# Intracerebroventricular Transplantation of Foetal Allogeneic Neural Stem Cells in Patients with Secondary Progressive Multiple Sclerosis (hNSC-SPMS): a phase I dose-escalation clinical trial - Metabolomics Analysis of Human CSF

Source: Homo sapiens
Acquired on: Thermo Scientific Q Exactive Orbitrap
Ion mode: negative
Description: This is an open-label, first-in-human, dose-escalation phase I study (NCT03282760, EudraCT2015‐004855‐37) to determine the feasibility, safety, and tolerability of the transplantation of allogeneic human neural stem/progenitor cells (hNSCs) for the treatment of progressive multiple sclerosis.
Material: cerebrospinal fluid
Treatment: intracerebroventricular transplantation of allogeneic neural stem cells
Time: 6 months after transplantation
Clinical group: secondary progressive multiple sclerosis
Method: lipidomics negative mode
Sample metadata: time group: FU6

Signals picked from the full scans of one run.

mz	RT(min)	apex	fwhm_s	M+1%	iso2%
201.3227	3.38	9.1e3	5	-	-
192.9945	3.38	8.2e3	7	-	-
237.9923	3.39	3.6e4	28	-	-
312.1726	3.39	8.8e3	2	-	-
376.1853	3.39	8.2e3	2	-	-
177.9676	3.40	1.7e4	30	-	-
284.0306	3.40	1.7e4	34	-	-
534.3548	3.40	1.5e4	29	-	-
351.0165	3.40	1.4e4	21	-	-
143.9904	3.40	1.1e4	25	-	-
199.0584	3.40	9.9e3	12	-	-
156.9984	3.40	7.8e3	4	-	-
223.1201	3.40	1.2e4	24	-	-
229.1444	3.40	1.1e4	49	-	-
182.1180	3.40	1.0e4	25	-	-
188.9713	3.41	1.6e4	30	-	-
425.2767	3.41	9.8e3	3	-	-
245.1062	3.41	9.8e3	4	-	-
367.3586	3.42	6.9e4	5	22	-
329.0220	3.42	4.9e4	27	-	-
254.9486	3.42	1.6e4	29	-	-
156.0658	3.42	1.5e4	101	-	-
182.0929	3.42	1.2e4	60	-	-
275.0455	3.42	1.2e4	20	-	-
278.1881	3.42	9.2e3	3	-	-
379.0041	3.42	2.6e4	26	41	-
376.9879	3.42	2.5e4	32	-	-
361.0120	3.42	2.4e4	28	-	-
172.9935	3.42	2.2e4	28	-	-
360.9771	3.42	1.5e4	29	-	-
213.1242	3.42	1.4e4	81	-	-
159.1018	3.42	8.5e3	5	-	-
159.0141	3.43	3.0e4	35	-	-
378.9843	3.43	1.6e4	32	-	-
394.9819	3.43	1.5e4	29	-	-
663.5693	3.43	1.2e4	3	-	-
286.0032	3.43	1.2e4	20	-	-
501.2055	3.43	8.6e3	2	-	-
179.1183	3.43	7.8e3	10	-	-
509.3622	3.44	5.4e4	21	40	-
344.0389	3.44	4.9e4	28	-	-
330.9838	3.44	1.8e4	23	-	-
142.0193	3.44	9.8e3	10	-	-
229.1638	3.44	8.5e3	4	-	-
317.0041	3.45	1.3e4	16	-	-
195.0771	3.45	1.1e4	52	-	-
179.0559	3.45	1.1e4	18	-	-
200.1734	3.45	1.0e4	7	-	-
336.9681	3.45	9.4e3	4	-	-
140.0819	3.45	9.4e3	6	-	-
302.1484	3.45	8.3e3	6	-	-
520.3939	3.45	1.8e4	20	-	-
126.0549	3.45	1.0e4	20	-	-
202.1444	3.45	9.2e3	5	-	-
189.0069	3.46	3.3e4	28	-	-
381.3742	3.46	2.4e4	7	-	-
284.9909	3.46	1.8e4	31	-	-
240.1608	3.46	1.2e4	8	-	-
131.0702	3.46	9.6e3	12	-	-
511.3587	3.47	2.3e4	14	-	-
288.1820	3.47	1.8e4	77	-	-
331.0193	3.47	1.7e4	24	-	-
198.0767	3.47	1.5e4	75	-	-
199.0458	3.47	1.3e4	68	-	-
280.1671	3.47	1.1e4	8	-	-
187.0971	3.47	1.0e4	7	-	-
156.9984	3.47	9.2e3	3	-	-
519.3913	3.48	4.4e4	20	-	-
304.9791	3.48	1.3e4	24	-	-
229.9296	3.48	1.2e4	34	-	-
185.0301	3.48	1.0e4	16	-	-
208.9499	3.48	2.3e4	90	-	-
203.9905	3.48	9.7e3	26	-	-
192.0773	3.48	9.6e3	22	-	-
139.0503	3.48	9.3e3	13	-	-
188.0100	3.49	2.4e4	30	-	-
364.9887	3.49	1.3e4	19	-	-
593.3739	3.50	4.3e4	14	-	-
191.9834	3.50	2.3e4	61	-	-
189.9838	3.50	1.8e4	32	-	-
346.0122	3.50	1.5e4	31	-	-
300.0444	3.50	9.9e3	10	-	-
284.1704	3.50	9.2e3	8	-	-
321.0507	3.50	9.0e3	12	-	-
205.1091	3.50	8.1e3	4	-	-
395.3897	3.51	1.7e4	7	-	-
148.0507	3.51	1.1e4	26	-	-
142.0863	3.51	1.0e4	33	-	-
374.9926	3.52	3.9e4	31	-	-
171.1132	3.52	3.2e4	82	-	-
174.0013	3.52	2.7e4	38	-	-
212.9476	3.52	1.4e4	31	-	-
160.0971	3.52	1.2e4	74	-	-
259.0676	3.52	1.1e4	10	-	-
205.9974	3.52	1.0e4	21	-	-
320.9908	3.52	1.0e4	19	-	-
180.0772	3.52	9.5e3	28	-	-
427.0027	3.52	8.0e3	2	-	-
318.9944	3.52	2.6e4	28	-	-
237.0288	3.52	2.3e4	29	-	-
594.3758	3.52	1.7e4	20	-	-
548.4251	3.52	1.4e4	15	-	-
463.2344	3.52	1.2e4	9	-	-
251.1404	3.52	1.0e4	13	-	-
184.1338	3.52	9.2e3	3	-	-
214.1084	3.52	8.6e3	8	-	-
337.2366	3.53	2.3e4	45	-	-
245.1509	3.53	1.1e4	36	-	-
171.0658	3.53	7.2e3	6	-	-
223.3760	3.54	2.0e4	3	-	-
202.1444	3.54	1.0e4	16	-	-
140.0819	3.54	8.8e3	12	-	-
182.1180	3.54	8.2e3	9	-	-
177.9811	3.55	1.3e4	16	-	-
171.0142	3.55	1.2e4	61	-	-
146.0813	3.55	1.2e4	35	-	-
169.0862	3.55	1.1e4	9	-	-
192.8559	3.55	1.0e4	12	-	-
346.0016	3.55	1.0e4	4	-	-
233.1296	3.55	8.7e3	3	-	-
247.0138	3.56	1.2e4	26	-	-
159.1018	3.56	1.0e4	10	-	-
188.0046	3.56	9.6e3	10	-	-
519.1039	3.57	1.1e4	22	-	-
280.1671	3.57	7.4e3	6	-	-
265.1561	3.58	1.0e4	9	-	-
723.5211	3.58	8.1e3	3	-	-
223.1086	3.59	1.2e4	6	-	-
547.4227	3.59	3.1e4	16	-	-
341.2085	3.59	9.9e3	10	-	-
285.2712	3.59	9.4e3	30	-	-
154.9328	3.59	8.4e3	3	-	-
221.0490	3.59	7.2e3	5	-	-
126.0549	3.60	1.1e4	54	-	-
173.0813	3.60	1.0e4	28	-	-
243.1352	3.60	9.2e3	17	-	-
215.0927	3.60	9.2e3	10	-	-
190.9855	3.61	1.1e4	36	-	-
425.2767	3.62	1.3e4	13	-	-
192.1024	3.62	9.5e3	4	-	-
245.1063	3.62	9.5e3	8	-	-
300.0443	3.62	9.4e3	9	-	-
286.2030	3.62	8.8e3	7	-	-
336.9682	3.62	1.1e4	6	-	-
184.0096	3.62	9.6e3	8	-	-
524.1124	3.62	9.2e3	6	-	-
235.1451	3.62	9.1e3	3	-	-
184.1337	3.63	8.9e3	3	-	-
250.1451	3.63	7.8e3	4	-	-
339.3273	3.64	7.7e3	5	-	-
618.4857	3.64	2.6e4	15	-	-
187.1082	3.64	1.1e4	57	-	-
779.5178	3.64	1.1e4	11	-	-
203.0592	3.64	8.5e3	8	-	-
196.0975	3.65	1.4e4	71	-	-
320.9549	3.65	1.2e4	20	-	-
255.1718	3.65	9.9e3	12	-	-
655.5529	3.66	2.4e4	4	56	-
606.4488	3.66	1.2e4	7	-	-
572.1124	3.66	9.6e3	4	-	-
273.9791	3.66	8.7e3	6	-	-
282.2524	3.66	8.6e3	6	-	-
330.2919	3.66	7.9e3	8	-	-
617.4832	3.66	5.0e4	16	-	-
173.0925	3.66	2.4e4	77	-	-
619.4834	3.66	9.7e3	6	-	-
233.1547	3.66	9.6e3	7	-	-
194.1182	3.66	8.8e3	7	-	-
131.0702	3.67	1.1e4	14	-	-
191.8575	3.67	8.6e3	7	-	-
177.9812	3.67	8.2e3	3	-	-
224.0321	3.68	7.3e4	42	-	-
418.1960	3.68	7.3e3	4	-	-
702.5443	3.69	3.2e4	14	-	-
605.4469	3.69	1.5e4	15	-	-
782.5471	3.69	1.4e4	12	78	-
755.5285	3.69	1.3e4	11	-	-
261.1458	3.70	1.8e4	79	-	-
779.5722	3.70	1.0e4	8	-	-
143.9904	3.70	7.1e3	4	-	-
683.5841	3.71	2.4e4	5	55	-
169.0862	3.71	8.9e3	33	-	-
235.1451	3.71	8.2e3	5	-	-
139.0502	3.71	8.0e3	4	-	-
701.5418	3.72	6.7e4	15	-	-
365.2189	3.72	1.1e4	19	-	-
168.9134	3.72	9.4e3	6	-	-
272.1509	3.72	8.8e3	4	-	-
175.1333	3.73	1.1e4	3	-	-
171.0657	3.73	9.7e3	7	-	-
279.1719	3.73	8.8e3	4	-	-
194.0931	3.73	8.8e3	8	-	-
259.0676	3.74	1.0e4	8	-	-
673.5638	3.75	1.3e4	14	-	-
200.1734	3.75	9.3e3	14	-	-
161.0712	3.75	8.7e3	8	-	-
454.1724	3.75	8.5e3	8	-	-
243.1796	3.75	8.1e3	10	-	-
687.5796	3.76	7.7e4	16	-	-
704.5692	3.76	7.1e4	14	49	16
357.0142	3.76	1.1e4	3	-	-
479.2558	3.76	9.0e3	11	-	-
187.1334	3.76	8.5e3	5	-	-
145.0860	3.76	8.1e3	8	-	-
265.1561	3.76	7.6e3	4	-	-
761.5616	3.76	7.4e4	15	-	-
845.6376	3.76	1.6e4	13	-	-
703.5430	3.76	1.3e4	14	-	-
187.0971	3.76	1.1e4	15	-	-
302.1977	3.76	9.7e3	5	-	-
142.0499	3.76	9.4e3	31	-	-
142.0863	3.76	8.4e3	11	-	-
175.0870	3.76	8.2e3	5	-	-
239.1588	3.76	8.0e3	7	-	-
689.5801	3.77	2.2e4	14	-	-
763.5637	3.77	2.1e4	7	-	-
177.9812	3.77	7.5e3	7	-	-
642.5763	3.78	9.1e4	14	30	11
674.5680	3.78	1.2e4	7	-	-
737.5177	3.78	1.1e4	7	-	-
275.0455	3.78	1.1e4	7	-	-
222.6790	3.78	1.1e4	2	-	-
747.5464	3.78	1.0e4	7	-	-
245.1509	3.78	9.7e3	7	-	-
140.0818	3.78	7.6e3	6	-	-
220.1092	3.78	7.6e3	5	-	-
473.2186	3.78	9.1e3	12	-	-
196.1086	3.78	8.6e3	3	-	-
688.5810	3.79	4.8e4	15	-	-
729.6268	3.79	9.5e3	5	-	-
762.5640	3.80	4.5e4	16	-	-
681.5513	3.80	9.7e3	5	-	-
240.1609	3.80	8.8e3	5	-	-
702.3371	3.80	8.0e3	3	-	-
301.0244	3.80	7.9e3	3	-	-
204.1237	3.80	8.4e3	3	-	-
270.2161	3.81	9.7e3	7	-	-
227.9731	3.81	7.1e3	8	-	-
425.2765	3.82	8.7e3	8	-	-
330.2917	3.82	8.5e3	3	-	-
215.1287	3.83	8.8e3	6	-	-
441.2535	3.83	6.5e3	3	-	-
717.6154	3.83	2.2e4	14	-	-
691.5663	3.83	1.3e4	12	-	-
534.3547	3.83	1.0e4	25	-	-
175.1333	3.83	8.7e3	8	-	-
231.0905	3.83	8.0e3	2	-	-
259.1218	3.83	7.7e3	4	-	-
286.0010	3.83	7.7e3	4	-	-
182.1180	3.83	7.6e3	7	-	-
214.1083	3.83	7.6e3	4	-	-
520.3925	3.83	7.3e3	6	-	-
262.1564	3.84	1.0e4	5	-	-
906.6614	3.84	9.5e3	9	-	-
438.1776	3.84	7.8e3	4	-	-
196.1087	3.85	7.3e3	5	-	-
716.6139	3.86	5.7e4	16	-	-
821.6484	3.86	1.9e4	18	-	-
282.2524	3.86	8.3e3	9	-	-
135.0472	3.86	7.9e3	5	-	-
205.0979	3.86	7.6e3	5	-	-
159.0767	3.86	1.9e4	53	-	-
159.1018	3.87	9.5e3	13	-	-
327.1928	3.87	7.9e3	4	-	-
478.2171	3.88	1.0e4	12	-	-
475.3838	3.88	9.4e3	7	-	-
1016.8551	3.88	8.5e3	5	-	-
822.6506	3.89	1.4e4	14	-	-
1097.9560	3.89	1.0e4	4	-	-
455.2030	3.89	7.9e3	6	-	-
204.1238	3.89	7.2e3	3	-	-
144.0656	3.89	2.9e4	83	-	-
849.6699	3.89	1.3e4	11	-	-
905.6593	3.89	1.2e4	20	-	-
279.1638	3.89	9.4e3	10	-	-
215.0926	3.89	8.6e3	5	-	-
823.6472	3.90	1.2e4	13	-	-
146.0813	3.90	1.0e4	28	-	-
269.0133	3.91	7.7e3	6	-	-
848.6673	3.92	1.6e4	19	-	-
403.0006	3.92	1.2e4	25	-	-
367.3586	3.92	9.1e3	4	-	-
551.0331	3.92	9.6e3	15	-	-
265.9475	3.92	9.2e3	7	-	-
302.1977	3.92	7.0e3	7	-	-
202.0982	3.93	9.4e3	11	-	-
253.1559	3.93	9.3e3	27	-	-
195.9691	3.93	7.6e3	4	-	-
223.3757	3.94	1.8e4	4	-	-
774.6376	3.94	1.5e4	18	-	-
202.1080	3.94	1.3e4	91	-	-
222.9884	3.94	1.2e4	5	-	-
581.1046	3.94	8.4e3	13	-	-
519.1039	3.94	9.1e3	14	-	-
990.8384	3.94	8.5e3	5	-	-
215.0926	3.94	7.1e3	3	-	-
859.7082	3.95	2.5e4	17	61	-
187.1334	3.95	1.1e4	6	-	-
200.1733	3.95	9.0e3	16	-	-
357.0144	3.95	8.7e3	7	-	-
262.1563	3.95	8.5e3	3	-	-
202.1444	3.95	8.2e3	7	-	-
289.0325	3.95	8.0e3	6	-	-
294.1827	3.95	7.6e3	3	-	-
175.0969	3.95	7.6e3	5	-	-
226.1083	3.96	9.6e3	6	-	-
245.1062	3.96	8.0e3	4	-	-
217.1191	3.97	1.6e4	78	-	-
164.9629	3.97	1.3e4	39	-	-
702.3373	3.97	8.7e3	3	-	-
167.8336	3.97	8.0e3	7	-	-
156.9801	3.97	7.8e3	7	-	-
194.1181	3.97	7.6e3	7	-	-
140.0818	3.97	7.4e3	5	-	-
275.0454	3.97	1.1e4	27	-	-
454.1727	3.97	9.4e3	13	-	-
448.0649	3.97	9.1e3	13	-	-
373.0637	3.97	8.6e3	8	-	-
145.0860	3.97	8.5e3	13	-	-
182.1180	3.97	7.6e3	4	-	-
861.7106	3.97	7.6e3	3	-	-
218.8763	3.97	6.2e3	4	-	-
773.6350	3.98	2.5e4	17	-	-
929.7684	3.98	8.2e3	13	-	-
301.0243	3.98	8.0e3	4	-	-
509.1190	3.98	7.2e3	5	-	-
128.0341	3.98	6.5e3	3	-	-
168.0770	3.98	6.3e3	4	-	-
371.1571	3.99	7.2e3	6	-	-
195.9691	3.99	8.5e3	3	-	-
438.1774	3.99	8.3e3	3	-	-
234.1249	4.00	1.0e4	23	-	-
292.0258	4.00	9.0e3	6	-	-
139.0502	4.00	8.5e3	3	-	-
259.0675	4.00	7.8e3	6	-	-
232.9648	4.01	2.2e4	58	-	-
292.0619	4.01	1.1e4	31	-	-
243.1351	4.01	9.3e3	24	-	-
643.5772	4.01	8.8e3	4	-	-
269.0133	4.01	8.2e3	5	-	-
220.1091	4.01	8.1e3	19	-	-
286.0008	4.01	7.9e3	13	-	-
197.9297	4.01	7.2e3	4	-	-
360.9771	4.02	8.4e3	4	-	-
188.0824	4.02	8.1e3	14	-	-
392.9658	4.02	7.7e3	5	-	-
175.0870	4.02	7.7e3	5	-	-
205.0978	4.02	8.0e3	7	-	-
135.0552	4.03	8.1e3	3	-	-
175.1332	4.03	7.0e3	3	-	-
251.1402	4.04	8.0e3	5	-	-
286.2028	4.04	7.4e3	4	-	-
379.0044	4.05	8.8e3	4	-	-
152.0819	4.05	8.6e3	16	-	-
302.1977	4.05	8.2e3	7	-	-
327.1927	4.05	7.6e3	4	-	-
213.1131	4.05	7.5e3	2	-	-
233.1546	4.05	1.0e4	16	-	-
316.0755	4.06	9.3e3	7	-	-
501.0878	4.06	7.8e3	4	-	-
240.1608	4.06	7.6e3	6	-	-
203.9904	4.06	6.8e3	2	-	-
127.0502	4.07	1.6e4	89	-	-
219.1136	4.07	9.3e3	18	-	-
285.2711	4.07	9.0e3	29	-	-
289.0329	4.07	8.7e3	4	-	-
204.1237	4.07	7.6e3	2	-	-
306.2011	4.07	1.2e4	25	-	-
262.1562	4.07	9.9e3	15	-	-
198.1243	4.07	9.4e3	5	-	-
279.1638	4.07	9.4e3	3	-	-
502.2089	4.07	9.3e3	18	-	-
485.0039	4.07	9.0e3	6	-	-
259.0676	4.07	8.3e3	11	-	-
135.0471	4.07	7.3e3	4	-	-
645.1310	4.08	1.0e4	27	-	-
572.1126	4.08	9.5e3	8	-	-
414.1588	4.08	9.5e3	25	-	-
223.3758	4.08	9.1e3	3	-	-
228.1111	4.08	6.8e3	2	-	-
189.9790	4.09	3.9e4	65	-	-
159.1017	4.09	1.2e4	45	-	-
223.1086	4.09	1.1e4	33	-	-
160.0607	4.09	1.0e4	4	-	-
245.1508	4.09	8.6e3	14	-	-
227.9731	4.09	8.4e3	3	-	-
171.0768	4.09	1.2e4	59	-	-
524.1122	4.09	6.9e3	2	-	-
1098.9584	4.10	9.8e3	16	-	-
195.0771	4.10	9.5e3	12	-	-
245.1063	4.10	9.4e3	6	-	-
170.9104	4.10	9.3e3	5	-	-
373.0638	4.10	7.7e3	4	-	-
147.0553	4.10	6.8e3	3	-	-
231.0905	4.11	1.1e4	15	-	-
226.1083	4.11	1.0e4	13	-	-
702.3374	4.11	7.9e3	6	-	-
214.1083	4.12	8.9e3	12	-	-
346.0121	4.12	1.0e4	10	-	-
554.3468	4.12	8.3e3	7	-	-
